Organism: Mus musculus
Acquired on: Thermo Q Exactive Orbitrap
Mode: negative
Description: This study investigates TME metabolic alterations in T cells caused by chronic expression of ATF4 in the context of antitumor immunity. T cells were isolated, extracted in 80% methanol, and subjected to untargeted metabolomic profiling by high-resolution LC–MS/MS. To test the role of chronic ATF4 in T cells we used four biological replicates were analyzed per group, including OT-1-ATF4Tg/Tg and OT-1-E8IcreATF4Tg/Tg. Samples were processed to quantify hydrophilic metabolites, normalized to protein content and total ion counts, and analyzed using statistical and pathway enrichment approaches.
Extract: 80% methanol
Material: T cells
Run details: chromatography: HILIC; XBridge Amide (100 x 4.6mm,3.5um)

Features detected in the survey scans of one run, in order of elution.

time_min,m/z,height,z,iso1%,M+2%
8.14,144.0414,3.5e4,-,-,-
8.14,158.0612,2.8e4,-,-,-
8.17,185.0043,3.0e4,-,-,-
8.20,130.0826,4.4e5,-,-,-
8.20,308.0988,8.0e4,-,-,-
8.20,128.0201,4.2e4,-,-,-
8.20,128.9016,4.0e4,-,-,-
8.20,82.0301,2.8e4,-,-,-
8.23,127.9970,1.1e5,-,-,-
8.23,130.9138,3.1e4,-,-,-
8.23,110.0358,2.9e4,-,-,-
8.25,180.0778,4.6e4,-,-,-
8.25,209.0930,3.2e4,-,-,-
8.25,203.1038,2.9e4,-,-,-
8.25,232.0823,2.7e4,-,-,-
8.28,118.9695,1.7e5,-,-,-
8.28,120.0666,4.5e4,-,-,-
8.28,123.0087,4.0e4,-,-,-
8.28,155.0714,3.0e4,-,-,-
8.28,261.1242,2.8e4,-,-,-
8.28,85.0661,2.7e4,-,-,-
8.28,142.0410,2.7e4,-,-,-
8.31,89.1127,4.9e5,-,-,-
8.31,130.2428,3.4e5,-,-,-
8.31,116.2027,1.1e5,-,-,-
8.31,129.2095,7.1e4,-,-,-
8.31,169.0982,5.4e4,-,-,-
8.31,131.2287,5.0e4,-,-,-
8.31,141.1924,4.0e4,-,-,-
8.31,223.1085,3.5e4,-,-,-
8.31,163.0149,2.9e4,-,-,-
8.34,88.9361,3.2e5,-,-,-
8.34,89.0473,3.0e5,-,-,-
8.34,129.9308,2.2e5,-,-,-
8.34,89.0153,1.6e5,-,-,-
8.34,89.0348,1.4e5,-,-,-
8.34,115.9400,7.6e4,-,-,-
8.34,116.1054,7.2e4,-,-,-
8.34,118.8983,3.7e4,-,-,-
8.34,303.0833,3.5e4,-,-,-
8.34,234.1078,3.4e4,-,-,-
8.34,145.0408,3.1e4,-,-,-
8.37,130.1267,2.0e5,-,-,-
8.37,167.0480,6.3e4,-,-,-
8.37,130.1086,4.6e4,-,-,-
8.37,128.0463,3.8e4,-,-,-
8.37,143.0461,3.7e4,-,-,-
8.37,86.0250,3.3e4,-,-,-
8.39,119.0396,6.7e4,-,-,-
8.39,130.0969,6.4e4,-,-,-
8.39,207.0887,4.4e4,-,-,-
8.39,69.0095,3.7e4,-,-,-
8.39,208.9346,3.5e4,-,-,-
8.39,158.9117,3.1e4,-,-,-
8.39,181.0504,2.9e4,-,-,-
8.42,90.0307,7.0e4,-,-,-
8.42,241.1806,3.0e4,-,-,-
8.45,113.0244,1.3e5,-,-,-
8.45,100.0039,9.8e4,-,-,-
8.45,87.0454,8.8e4,-,-,-
8.45,149.0467,6.1e4,-,-,-
8.45,175.0725,3.2e4,-,-,-
8.48,287.0520,1.7e5,-,-,-
8.48,119.0393,7.5e4,-,-,-
8.48,186.0351,3.8e4,-,-,-
8.48,293.1757,3.7e4,-,-,-
8.48,187.0512,3.2e4,-,-,-
8.48,173.0567,3.1e4,-,-,-
8.48,129.0741,2.7e4,-,-,-
8.51,120.0383,4.4e5,-,-,-
8.51,88.9373,2.4e5,-,-,-
8.51,129.9330,1.6e5,-,-,-
8.51,89.0339,1.6e5,-,-,-
8.51,130.1034,1.0e5,-,-,-
8.51,215.1038,3.7e4,-,-,-
8.51,152.0353,2.8e4,-,-,-
8.51,171.1389,2.6e4,-,-,-
8.53,180.0666,3.2e5,-,-,-
8.53,124.0437,6.2e4,-,-,-
8.53,101.0606,4.2e4,-,-,-
8.53,185.1184,4.1e4,-,-,-
8.53,146.0539,3.9e4,-,-,-
8.53,136.0074,3.7e4,-,-,-
8.53,164.0386,3.2e4,-,-,-
8.53,157.0142,3.1e4,-,-,-
8.56,85.0298,1.6e5,-,-,-
8.56,164.9594,5.3e4,-,-,-
8.56,303.9875,4.1e4,-,-,-
8.56,152.0434,3.1e4,-,-,-
8.56,288.7782,2.9e4,-,-,-
8.59,253.0927,1.4e5,-,-,-
8.59,197.9399,1.4e5,-,-,-
8.59,362.1064,1.4e5,-,-,-
8.59,188.0928,1.4e5,-,-,-
8.59,335.0686,6.1e4,-,-,-
8.62,130.0825,4.4e5,-,-,-
8.62,146.0822,4.8e4,-,-,-
8.64,116.0772,8.0e4,-,-,-
8.64,325.0949,6.7e4,-,-,-
8.64,152.0023,4.3e4,-,-,-
8.64,237.0613,4.0e4,-,-,-
8.64,123.9984,3.9e4,-,-,-
8.64,344.9367,3.3e4,-,-,-
8.64,152.0645,3.2e4,-,-,-
8.67,124.0026,2.4e5,-,-,-
8.67,128.0305,2.0e5,-,-,-
8.67,89.0479,1.9e5,-,-,-
8.67,130.1284,1.6e5,-,-,-
8.67,116.0674,1.5e5,-,-,-
8.67,131.0927,1.4e5,-,-,-
8.67,123.9707,9.4e4,-,-,-
8.67,124.0014,7.9e4,-,-,-
8.67,317.1091,6.8e4,-,-,-
8.67,192.0336,5.9e4,-,-,-
8.67,131.0661,5.8e4,-,-,-
8.67,157.0700,4.7e4,-,-,-
8.67,86.0251,4.4e4,-,-,-
8.70,286.9777,3.3e5,-,-,-
8.70,206.0104,3.3e5,-,-,-
8.70,221.9843,3.2e5,-,-,-
8.70,139.0512,1.5e5,-,-,-
8.70,181.9661,1.5e5,-,-,-
8.70,124.1523,1.2e5,-,-,-
8.70,124.0134,9.7e4,-,-,-
8.70,123.8617,7.8e4,-,-,-
8.70,433.9749,6.1e4,-,-,-
8.70,260.1613,4.6e4,-,-,-
8.70,145.0871,4.6e4,-,-,-
8.70,60.0199,3.8e4,-,-,-
8.70,288.9746,3.5e4,-,-,-
8.70,203.0561,3.3e4,-,-,-
8.70,78.9861,3.3e4,-,-,-
8.70,140.9720,2.9e4,-,-,-
8.73,271.0038,2.7e5,-,-,-
8.73,125.0068,2.2e5,-,-,-
8.73,79.9572,1.3e5,-,-,-
8.73,130.0700,1.1e5,-,-,-
8.73,89.0361,1.1e5,-,-,-
8.73,125.0044,7.3e4,-,-,-
8.73,499.0511,6.3e4,-,-,-
8.73,112.0234,5.6e4,-,-,-
8.73,537.0065,5.3e4,-,-,-
8.73,90.0304,4.9e4,-,-,-
8.73,449.9490,4.4e4,-,-,-
8.73,135.0200,4.0e4,-,-,-
8.73,179.0825,3.7e4,-,-,-
8.73,85.0663,2.9e4,-,-,-
8.73,182.0572,2.6e4,-,-,-
8.73,181.0506,2.6e4,-,-,-
8.75,199.9370,8.4e4,-,-,-
8.75,119.0393,7.7e4,-,-,-
8.75,173.0457,6.9e4,-,-,-
8.75,150.0560,6.7e4,-,-,-
8.75,183.9630,5.0e4,-,-,-
8.75,189.0880,4.4e4,-,-,-
8.78,124.0036,1.5e5,-,-,-
8.78,167.0211,1.0e5,-,-,-
8.78,127.8848,5.0e4,-,-,-
8.78,232.0647,3.1e4,-,-,-
8.78,370.1406,2.8e4,-,-,-
8.81,89.0024,2.9e5,-,-,-
8.81,371.1370,1.2e5,-,-,-
8.81,241.0117,6.6e4,-,-,-
8.81,116.0799,2.8e4,-,-,-
8.84,241.0928,2.2e5,-,-,-
8.84,147.0451,1.0e5,-,-,-
8.84,129.0325,8.1e4,-,-,-
8.84,123.0201,4.1e4,-,-,-
8.84,198.1135,3.5e4,-,-,-
8.84,223.1087,3.3e4,-,-,-
8.87,245.0430,2.9e5,-,-,-
8.87,156.9976,6.4e4,-,-,-
8.87,167.0479,6.2e4,-,-,-
8.87,92.0116,3.8e4,-,-,-
8.87,215.1037,3.2e4,-,-,-
8.87,128.0461,3.0e4,-,-,-
8.87,214.1085,2.7e4,-,-,-
8.89,196.0592,1.3e5,-,-,-
8.89,211.0013,9.1e4,-,-,-
8.89,129.0508,8.0e4,-,-,-
8.89,119.0306,7.1e4,-,-,-
8.89,260.1614,4.5e4,-,-,-
8.89,171.1389,4.2e4,-,-,-
8.89,158.0611,3.3e4,-,-,-
8.89,163.0149,2.9e4,-,-,-
8.89,170.0572,2.8e4,-,-,-
8.92,165.0193,4.8e5,-,-,-
8.92,212.0330,1.8e5,-,-,-
8.92,116.0678,1.4e5,-,-,-
8.92,130.1044,1.0e5,-,-,-
8.92,146.0248,8.6e4,-,-,-
8.92,198.1499,5.8e4,-,-,-
8.92,100.0402,4.5e4,-,-,-
8.92,189.0769,4.2e4,-,-,-
8.92,241.1555,3.4e4,-,-,-
8.92,172.0403,2.9e4,-,-,-
8.92,171.0411,2.6e4,-,-,-
8.95,89.0018,2.9e5,-,-,-
8.95,239.0771,1.6e5,-,-,-
8.95,165.0404,1.2e5,-,-,-
